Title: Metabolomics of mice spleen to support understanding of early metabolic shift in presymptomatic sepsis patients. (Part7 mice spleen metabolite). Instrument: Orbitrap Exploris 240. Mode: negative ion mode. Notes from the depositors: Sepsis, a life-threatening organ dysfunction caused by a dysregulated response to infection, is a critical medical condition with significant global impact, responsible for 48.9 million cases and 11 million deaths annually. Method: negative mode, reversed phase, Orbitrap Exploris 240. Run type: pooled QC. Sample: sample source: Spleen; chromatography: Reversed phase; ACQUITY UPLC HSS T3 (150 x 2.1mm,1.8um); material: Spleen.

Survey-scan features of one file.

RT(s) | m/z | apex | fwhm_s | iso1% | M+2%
357 | 456.030 | 6.4e4 | 3 | - | -
357 | 558.236 | 3.9e5 | 3 | - | -
357 | 354.021 | 3.6e5 | 3 | - | -
357 | 548.208 | 3.1e5 | 3 | - | -
357 | 329.081 | 2.7e5 | 3 | - | -
357 | 355.028 | 2.2e5 | 3 | - | -
357 | 319.052 | 2.2e5 | 3 | - | -
357 | 356.017 | 2.1e5 | 5 | - | -
357 | 516.341 | 2.0e5 | 3 | - | -
357 | 400.170 | 1.9e5 | 3 | 17 | -
357 | 357.025 | 1.3e5 | 3 | - | -
357 | 343.149 | 1.2e5 | 3 | - | -
357 | 328.073 | 1.1e5 | 3 | - | -
357 | 297.143 | 1.1e5 | 3 | - | -
357 | 331.081 | 8.9e4 | 3 | - | -
357 | 475.011 | 8.4e4 | 3 | - | -
357 | 370.084 | 7.6e4 | 3 | - | -
357 | 372.083 | 7.3e4 | 3 | - | -
357 | 727.343 | 6.7e4 | 5 | 40 | -
357 | 321.049 | 6.3e4 | 3 | - | -
357 | 390.095 | 5.9e4 | 3 | - | -
357 | 378.035 | 5.9e4 | 3 | - | -
358 | 322.154 | 1.7e5 | 3 | - | -
358 | 538.165 | 1.4e5 | 3 | 32 | -
358 | 332.183 | 9.1e4 | 3 | - | -
358 | 359.183 | 9.0e4 | 2 | - | -
358 | 368.159 | 7.5e4 | 3 | - | -
358 | 481.144 | 7.1e4 | 3 | - | -
358 | 446.176 | 6.2e4 | 3 | - | -
359 | 332.147 | 3.7e5 | 3 | - | -
359 | 323.125 | 1.8e5 | 3 | - | -
359 | 380.194 | 1.5e5 | 3 | - | -
359 | 334.189 | 1.4e5 | 3 | - | -
359 | 328.188 | 1.1e5 | 3 | - | -
359 | 287.125 | 8.4e4 | 3 | - | -
359 | 314.135 | 7.2e4 | 3 | - | -
359 | 437.118 | 6.4e4 | 2 | - | -
359 | 358.047 | 2.9e5 | 3 | - | -
359 | 313.049 | 2.0e5 | 3 | - | -
359 | 481.242 | 1.9e5 | 3 | - | -
359 | 281.112 | 1.7e5 | 3 | - | -
359 | 444.197 | 1.6e5 | 3 | 17 | -
359 | 349.026 | 1.6e5 | 3 | - | -
359 | 348.018 | 1.6e5 | 3 | - | -
359 | 408.178 | 1.5e5 | 3 | - | -
359 | 572.179 | 1.4e5 | 3 | - | -
359 | 663.265 | 9.8e4 | 3 | - | -
359 | 359.055 | 9.4e4 | 3 | - | -
359 | 128.035 | 7.3e4 | 3 | - | -
359 | 354.052 | 7.3e4 | 3 | - | -
359 | 383.995 | 7.1e4 | 3 | - | -
359 | 413.205 | 5.8e4 | 3 | - | -
360 | 643.380 | 9.0e4 | 3 | - | -
360 | 350.172 | 8.3e4 | 3 | - | -
360 | 868.413 | 7.0e4 | 3 | 89 | -
361 | 267.081 | 3.3e5 | 3 | 11 | -
361 | 721.307 | 1.1e5 | 3 | 52 | -
361 | 393.191 | 8.0e4 | 5 | - | -
361 | 344.031 | 2.7e5 | 3 | - | -
361 | 345.039 | 2.6e5 | 3 | - | -
361 | 267.096 | 2.4e5 | 3 | - | -
361 | 210.077 | 1.7e5 | 3 | - | -
361 | 299.034 | 1.5e5 | 3 | - | -
361 | 335.011 | 1.4e5 | 3 | - | -
361 | 183.114 | 1.1e5 | 3 | - | -
361 | 343.995 | 1.1e5 | 20 | - | -
361 | 288.157 | 1.1e5 | 3 | - | -
361 | 340.036 | 9.4e4 | 3 | - | -
361 | 334.003 | 9.4e4 | 3 | - | -
361 | 513.222 | 8.4e4 | 2 | - | -
361 | 413.027 | 7.1e4 | 3 | - | -
361 | 338.149 | 6.4e4 | 3 | - | -
361 | 329.067 | 6.4e4 | 3 | - | -
361 | 628.829 | 5.7e4 | 3 | - | -
362 | 332.125 | 4.9e5 | 3 | 15 | -
362 | 343.199 | 2.9e5 | 3 | - | -
362 | 414.186 | 2.4e5 | 3 | 20 | -
362 | 875.428 | 2.4e5 | 3 | 50 | -
362 | 457.192 | 1.4e5 | 5 | - | -
362 | 291.102 | 1.3e5 | 3 | - | -
362 | 336.170 | 1.2e5 | 3 | - | -
362 | 399.111 | 1.2e5 | 3 | - | -
362 | 651.782 | 6.8e4 | 3 | - | -
363 | 464.265 | 4.0e5 | 3 | 23 | 27
363 | 542.281 | 2.3e5 | 3 | 17 | -
363 | 491.284 | 2.1e5 | 3 | - | -
363 | 474.294 | 2.0e5 | 3 | - | -
363 | 240.135 | 1.5e5 | 3 | - | -
363 | 308.138 | 1.3e5 | 3 | - | -
363 | 534.297 | 1.1e5 | 3 | - | -
363 | 422.118 | 8.7e4 | 2 | - | -
363 | 371.230 | 6.2e4 | 3 | - | -
363 | 386.155 | 5.9e4 | 6 | - | -
363 | 335.136 | 5.9e4 | 3 | - | -
363 | 332.014 | 4.4e5 | 3 | 19 | -
363 | 321.985 | 4.1e5 | 3 | - | -
363 | 594.761 | 3.3e5 | 3 | 55 | -
363 | 520.112 | 2.5e5 | 3 | 34 | -
363 | 648.354 | 1.8e5 | 3 | 56 | -
363 | 428.288 | 1.4e5 | 3 | - | -
363 | 357.961 | 1.3e5 | 3 | - | -
363 | 323.982 | 1.2e5 | 3 | - | -
363 | 359.958 | 1.1e5 | 3 | - | -
363 | 357.214 | 1.1e5 | 3 | - | -
363 | 324.990 | 6.6e4 | 3 | - | -
363 | 296.092 | 6.2e4 | 3 | - | -
363 | 318.167 | 5.9e4 | 3 | - | -
364 | 538.119 | 3.2e5 | 3 | - | -
364 | 527.255 | 2.6e5 | 3 | - | -
364 | 639.348 | 2.0e5 | 3 | - | -
364 | 322.993 | 1.9e5 | 3 | - | -
364 | 129.056 | 1.5e5 | 3 | - | -
364 | 287.016 | 1.4e5 | 3 | - | -
364 | 341.000 | 1.3e5 | 3 | 18 | -
364 | 269.073 | 1.2e5 | 3 | - | -
364 | 328.019 | 1.2e5 | 3 | - | -
364 | 375.969 | 1.1e5 | 3 | - | -
364 | 461.244 | 9.3e4 | 4 | - | -
364 | 254.114 | 8.8e4 | 3 | - | -
364 | 277.101 | 8.2e4 | 3 | - | -
364 | 377.965 | 7.3e4 | 3 | - | -
364 | 422.192 | 6.1e4 | 3 | - | -
364 | 373.173 | 6.0e4 | 6 | - | -
364 | 684.344 | 5.7e4 | 3 | - | -
365 | 365.097 | 5.2e5 | 3 | - | -
365 | 350.021 | 4.5e5 | 3 | - | -
365 | 339.992 | 2.8e5 | 3 | - | -
365 | 348.160 | 2.2e5 | 3 | - | -
365 | 351.029 | 2.2e5 | 3 | - | -
365 | 692.362 | 1.9e5 | 3 | 71 | -
365 | 581.256 | 1.7e5 | 3 | - | -
365 | 344.183 | 1.3e5 | 3 | - | -
365 | 680.879 | 1.3e5 | 3 | - | -
365 | 581.321 | 1.3e5 | 3 | - | -
365 | 514.213 | 1.2e5 | 3 | - | -
365 | 947.522 | 9.4e4 | 3 | 110 | -
365 | 353.029 | 7.9e4 | 3 | - | -
365 | 709.329 | 7.5e4 | 3 | - | -
365 | 419.016 | 7.5e4 | 3 | - | -
365 | 341.989 | 7.4e4 | 3 | - | -
365 | 750.427 | 6.9e4 | 3 | - | -
365 | 334.144 | 6.5e4 | 3 | - | -
365 | 346.026 | 6.3e4 | 3 | - | -
365 | 436.197 | 6.0e4 | 3 | - | -
365 | 462.152 | 5.9e4 | 3 | - | -
365 | 392.108 | 2.7e5 | 2 | - | -
365 | 443.177 | 8.3e4 | 2 | - | -
365 | 346.102 | 8.1e4 | 3 | 31 | -
365 | 369.214 | 7.8e4 | 3 | - | -
365 | 411.225 | 7.4e4 | 4 | - | -
365 | 258.146 | 6.6e4 | 4 | - | -
366 | 741.358 | 2.6e5 | 3 | 38 | -
366 | 423.037 | 2.4e5 | 3 | - | -
366 | 272.162 | 2.2e5 | 3 | - | -
366 | 582.289 | 2.1e5 | 3 | 22 | -
366 | 316.188 | 2.1e5 | 3 | - | -
366 | 445.054 | 1.5e5 | 3 | - | -
366 | 582.317 | 1.4e5 | 3 | 24 | 15
366 | 171.012 | 1.1e5 | 7 | - | -
366 | 302.172 | 1.1e5 | 3 | - | -
366 | 564.308 | 1.0e5 | 3 | - | -
366 | 428.252 | 8.7e4 | 3 | - | -
367 | 366.180 | 3.7e5 | 3 | 17 | 33
367 | 376.188 | 3.0e5 | 7 | 19 | -
367 | 393.199 | 2.7e5 | 3 | - | -
367 | 475.126 | 1.9e5 | 3 | - | -
367 | 455.068 | 1.4e5 | 3 | - | -
367 | 420.100 | 1.2e5 | 3 | - | -
367 | 356.200 | 1.1e5 | 3 | - | -
367 | 456.076 | 8.8e4 | 3 | - | -
367 | 669.401 | 8.4e4 | 2 | - | -
367 | 446.174 | 7.5e4 | 4 | - | -
367 | 389.186 | 6.9e4 | 3 | - | -
367 | 413.126 | 6.5e4 | 3 | - | -
367 | 530.740 | 5.9e4 | 3 | - | -
367 | 357.251 | 3.6e5 | 3 | 16 | -
367 | 364.049 | 1.9e5 | 3 | - | -
367 | 560.367 | 1.6e5 | 3 | - | -
367 | 433.210 | 1.4e5 | 3 | 21 | -
367 | 132.868 | 1.2e5 | 14 | - | -
368 | 396.022 | 3.3e5 | 3 | - | -
368 | 288.157 | 2.9e5 | 4 | - | -
368 | 592.340 | 2.6e5 | 3 | - | -
368 | 320.162 | 1.7e5 | 3 | - | -
368 | 308.125 | 1.6e5 | 3 | - | -
368 | 366.016 | 1.6e5 | 3 | - | -
368 | 315.117 | 9.4e4 | 5 | - | -
368 | 583.252 | 6.3e4 | 3 | - | -
368 | 434.155 | 6.1e4 | 3 | - | -
368 | 156.103 | 5.9e4 | 5 | - | -
369 | 375.121 | 4.2e5 | 3 | - | -
369 | 358.198 | 3.1e5 | 3 | - | -
369 | 394.199 | 1.3e5 | 5 | 24 | -
369 | 463.260 | 8.1e4 | 5 | - | -
369 | 464.165 | 5.1e5 | 3 | - | -
369 | 300.193 | 4.9e5 | 3 | - | -
369 | 405.027 | 4.8e5 | 3 | - | -
369 | 491.291 | 4.4e5 | 3 | 25 | -
369 | 274.120 | 4.0e5 | 3 | - | -
369 | 360.029 | 3.6e5 | 3 | - | -
369 | 522.240 | 3.4e5 | 3 | - | -
369 | 328.092 | 3.3e5 | 3 | - | -
369 | 374.097 | 3.3e5 | 3 | - | -
369 | 629.316 | 2.9e5 | 3 | - | -
369 | 245.114 | 2.5e5 | 3 | - | -
369 | 286.177 | 2.4e5 | 5 | 16 | -
369 | 413.168 | 1.9e5 | 3 | - | -
369 | 414.186 | 1.6e5 | 3 | - | -
369 | 394.998 | 1.6e5 | 3 | - | -
369 | 350.000 | 1.0e5 | 3 | - | -
369 | 471.208 | 7.3e4 | 3 | - | -
369 | 385.977 | 7.2e4 | 3 | - | -
369 | 312.193 | 7.0e4 | 3 | - | -
369 | 205.035 | 5.9e4 | 5 | - | -
369 | 428.016 | 5.9e4 | 3 | - | -
370 | 350.172 | 5.0e5 | 3 | 17 | -
370 | 580.336 | 4.6e5 | 3 | - | -
370 | 348.005 | 3.7e5 | 3 | - | -
370 | 349.013 | 3.6e5 | 3 | - | -
370 | 386.149 | 3.6e5 | 3 | - | -
370 | 371.230 | 2.6e5 | 3 | - | -
370 | 396.178 | 2.3e5 | 3 | - | -
370 | 343.148 | 2.2e5 | 3 | - | -
370 | 385.257 | 2.0e5 | 3 | - | -
370 | 416.194 | 1.8e5 | 3 | - | -
370 | 532.163 | 1.5e5 | 3 | - | -
370 | 329.081 | 1.4e5 | 3 | - | -
370 | 370.084 | 1.4e5 | 3 | - | -
370 | 364.188 | 1.3e5 | 3 | - | -
370 | 431.288 | 1.2e5 | 5 | - | -
370 | 319.052 | 1.2e5 | 3 | - | -
370 | 457.304 | 1.2e5 | 2 | - | -
370 | 485.223 | 1.2e5 | 3 | - | -
370 | 271.070 | 1.2e5 | 3 | - | -
370 | 297.143 | 1.1e5 | 3 | - | -
370 | 407.207 | 1.0e5 | 3 | - | -
370 | 366.215 | 9.9e4 | 3 | - | -
370 | 589.184 | 8.9e4 | 2 | - | -
370 | 338.984 | 8.7e4 | 3 | - | -
370 | 230.153 | 8.7e4 | 2 | - | -
370 | 318.147 | 8.6e4 | 4 | - | -
370 | 355.028 | 8.2e4 | 6 | - | -
370 | 185.166 | 7.6e4 | 2 | - | -
370 | 394.010 | 7.4e4 | 3 | - | -
370 | 265.133 | 7.0e4 | 5 | - | -
370 | 329.183 | 7.0e4 | 4 | - | -
370 | 387.225 | 6.1e4 | 4 | - | -
371 | 374.078 | 4.9e5 | 6 | 21 | -
371 | 420.218 | 4.5e5 | 2 | - | -
371 | 346.209 | 3.3e5 | 3 | - | -
371 | 300.204 | 2.1e5 | 3 | - | -
371 | 372.214 | 1.5e5 | 3 | - | -
371 | 451.168 | 1.4e5 | 3 | - | -
371 | 402.149 | 1.1e5 | 7 | - | -
371 | 324.133 | 1.1e5 | 3 | - | -
371 | 573.753 | 1.0e5 | 3 | - | -
371 | 669.337 | 9.4e4 | 3 | - | -
371 | 366.047 | 8.6e4 | 5 | - | -
371 | 145.051 | 7.8e4 | 5 | - | -
371 | 318.167 | 6.6e4 | 3 | - | -
371 | 148.044 | 4.2e5 | 3 | - | -
371 | 142.051 | 4.1e5 | 3 | - | -
371 | 381.116 | 3.3e5 | 3 | - | -
371 | 465.272 | 2.5e5 | 3 | - | -
371 | 495.283 | 2.3e5 | 3 | - | -
371 | 713.375 | 2.2e5 | 3 | - | -
371 | 453.226 | 1.7e5 | 3 | - | -
371 | 526.231 | 1.5e5 | 3 | - | -
371 | 849.448 | 1.4e5 | 3 | - | -
371 | 783.474 | 1.3e5 | 3 | - | -
371 | 330.982 | 1.1e5 | 3 | - | -
371 | 315.927 | 1.0e5 | 3 | - | -
371 | 279.950 | 9.9e4 | 2 | - | -
371 | 289.980 | 9.4e4 | 3 | - | -
371 | 782.406 | 9.2e4 | 4 | 51 | 43
371 | 334.977 | 8.3e4 | 3 | - | -
371 | 317.924 | 6.6e4 | 3 | - | -
372 | 590.124 | 3.7e5 | 2 | - | -
372 | 370.002 | 3.1e5 | 3 | 14 | 28
372 | 335.034 | 2.9e5 | 3 | - | -
372 | 117.056 | 2.4e5 | 3 | - | -
372 | 355.015 | 1.8e5 | 3 | 30 | 23
372 | 325.005 | 1.8e5 | 3 | - | -
372 | 560.114 | 1.7e5 | 2 | - | -
372 | 432.152 | 1.6e5 | 3 | - | -
372 | 303.096 | 1.6e5 | 3 | - | -
372 | 390.992 | 1.3e5 | 3 | - | -
372 | 360.982 | 1.2e5 | 3 | - | -
372 | 359.974 | 1.1e5 | 3 | - | -
372 | 229.119 | 1.1e5 | 3 | - | -
372 | 336.157 | 1.1e5 | 3 | - | -
372 | 376.037 | 1.1e5 | 5 | - | -
372 | 523.220 | 9.7e4 | 5 | - | -
372 | 494.273 | 9.7e4 | 2 | - | -
372 | 524.137 | 9.5e4 | 3 | - | -
372 | 349.102 | 8.6e4 | 3 | - | -
372 | 236.106 | 8.3e4 | 2 | - | -
372 | 493.234 | 7.8e4 | 2 | - | -
372 | 972.003 | 7.4e4 | 3 | - | -
372 | 334.026 | 7.1e4 | 3 | - | -
372 | 371.084 | 6.7e4 | 3 | - | -
372 | 173.082 | 5.9e4 | 5 | - | -
372 | 356.182 | 5.6e4 | 3 | - | -
373 | 538.289 | 4.0e5 | 3 | - | -
373 | 399.189 | 4.0e5 | 3 | 18 | -
373 | 554.147 | 3.9e5 | 3 | - | -
373 | 354.008 | 3.7e5 | 4 | - | -
373 | 584.157 | 3.2e5 | 3 | 34 | -
373 | 365.044 | 2.6e5 | 3 | - | -
373 | 333.107 | 2.1e5 | 3 | - | -
373 | 338.149 | 1.7e5 | 4 | - | -
373 | 620.135 | 1.6e5 | 3 | - | -
373 | 389.984 | 1.4e5 | 3 | - | -
373 | 484.197 | 1.3e5 | 3 | - | -
373 | 746.421 | 1.2e5 | 3 | - | -
373 | 568.300 | 1.2e5 | 3 | - | -
373 | 356.005 | 1.1e5 | 3 | 39 | -
373 | 367.045 | 1.0e5 | 3 | - | -
373 | 511.216 | 9.8e4 | 3 | - | -
373 | 360.042 | 9.4e4 | 3 | - | -
373 | 480.964 | 8.4e4 | 3 | - | -
373 | 401.094 | 8.0e4 | 3 | - | -
373 | 391.981 | 7.8e4 | 3 | - | -
373 | 328.116 | 7.7e4 | 3 | - | -
373 | 538.236 | 7.6e4 | 3 | 59 | -
373 | 361.971 | 7.5e4 | 3 | - | -
373 | 392.989 | 7.0e4 | 3 | - | -
373 | 337.034 | 6.9e4 | 3 | - | -
373 | 350.096 | 6.8e4 | 3 | - | -
373 | 433.031 | 6.1e4 | 3 | - | -
373 | 129.056 | 3.1e5 | 3 | - | -
373 | 392.183 | 2.9e5 | 3 | 23 | -
373 | 386.155 | 2.8e5 | 3 | - | -
373 | 316.152 | 2.3e5 | 4 | - | -
373 | 259.130 | 2.0e5 | 3 | - | -
373 | 514.213 | 1.8e5 | 3 | - | -
373 | 436.197 | 1.7e5 | 3 | - | -
373 | 747.369 | 1.5e5 | 3 | - | -
373 | 562.214 | 1.1e5 | 3 | - | -
373 | 463.219 | 9.3e4 | 3 | - | -
373 | 308.139 | 8.1e4 | 3 | - | -
373 | 400.220 | 6.3e4 | 3 | - | -
373 | 601.768 | 5.8e4 | 3 | - | -
374 | 416.165 | 1.7e5 | 5 | 17 | -
374 | 330.167 | 1.1e5 | 4 | - | -
374 | 380.146 | 1.1e5 | 3 | - | -
374 | 501.218 | 3.9e5 | 3 | - | -
374 | 225.897 | 3.4e5 | 6 | - | -
374 | 790.390 | 3.1e5 | 3 | 51 | 14
374 | 423.202 | 2.4e5 | 3 | 23 | 29
374 | 331.141 | 1.5e5 | 3 | - | -
374 | 170.871 | 1.3e5 | 7 | - | -
374 | 302.172 | 1.2e5 | 5 | - | -
374 | 450.221 | 1.1e5 | 3 | - | -
374 | 387.225 | 9.2e4 | 3 | - | -
374 | 373.209 | 8.3e4 | 3 | - | -
374 | 372.133 | 7.4e4 | 3 | - | -
374 | 450.150 | 6.9e4 | 2 | - | -
375 | 444.197 | 3.2e5 | 3 | 17 | 11
375 | 366.180 | 2.7e5 | 3 | - | -
375 | 406.050 | 1.6e5 | 3 | - | -
375 | 322.141 | 1.6e5 | 3 | - | -
375 | 498.341 | 1.2e5 | 3 | - | -
375 | 312.193 | 1.1e5 | 3 | - | -
375 | 125.873 | 1.0e5 | 5 | - | -
375 | 376.209 | 9.1e4 | 3 | - | -
375 | 375.121 | 8.1e4 | 3 | - | -
375 | 396.021 | 7.2e4 | 3 | - | -
375 | 400.134 | 7.2e4 | 3 | - | -
375 | 322.118 | 7.1e4 | 3 | - | -
375 | 391.199 | 6.7e4 | 3 | - | -
376 | 341.183 | 1.7e5 | 3 | - | -
376 | 389.183 | 9.9e4 | 3 | - | -
376 | 315.096 | 9.0e4 | 3 | - | -
376 | 392.031 | 8.6e4 | 3 | - | -
376 | 368.177 | 8.6e4 | 3 | - | -
376 | 275.104 | 8.3e4 | 3 | - | -
376 | 347.033 | 8.1e4 | 3 | - | -
376 | 387.189 | 7.8e4 | 3 | - | -
376 | 553.300 | 7.1e4 | 5 | 39 | -
376 | 407.107 | 6.9e4 | 3 | - | -
376 | 248.960 | 5.9e4 | 6 | - | -
376 | 538.300 | 4.7e5 | 3 | 28 | -
376 | 805.925 | 2.3e5 | 3 | 85 | -
376 | 814.350 | 1.6e5 | 3 | - | -
376 | 458.299 | 1.4e5 | 3 | - | -
376 | 429.236 | 7.3e4 | 3 | - | -
376 | 158.082 | 6.3e4 | 4 | - | -
377 | 164.072 | 2.1e5 | 3 | - | -
377 | 301.081 | 1.5e5 | 3 | - | -
377 | 525.269 | 1.4e5 | 3 | - | -
377 | 323.125 | 1.2e5 | 3 | - | -
377 | 379.024 | 1.1e5 | 3 | - | -
377 | 605.295 | 1.0e5 | 3 | - | -
377 | 644.306 | 9.4e4 | 3 | - | -
378 | 344.219 | 4.7e5 | 3 | - | -
378 | 358.198 | 2.7e5 | 3 | - | -
378 | 372.214 | 2.7e5 | 3 | - | -
378 | 311.943 | 2.5e5 | 3 | - | -
378 | 414.186 | 1.6e5 | 4 | - | -
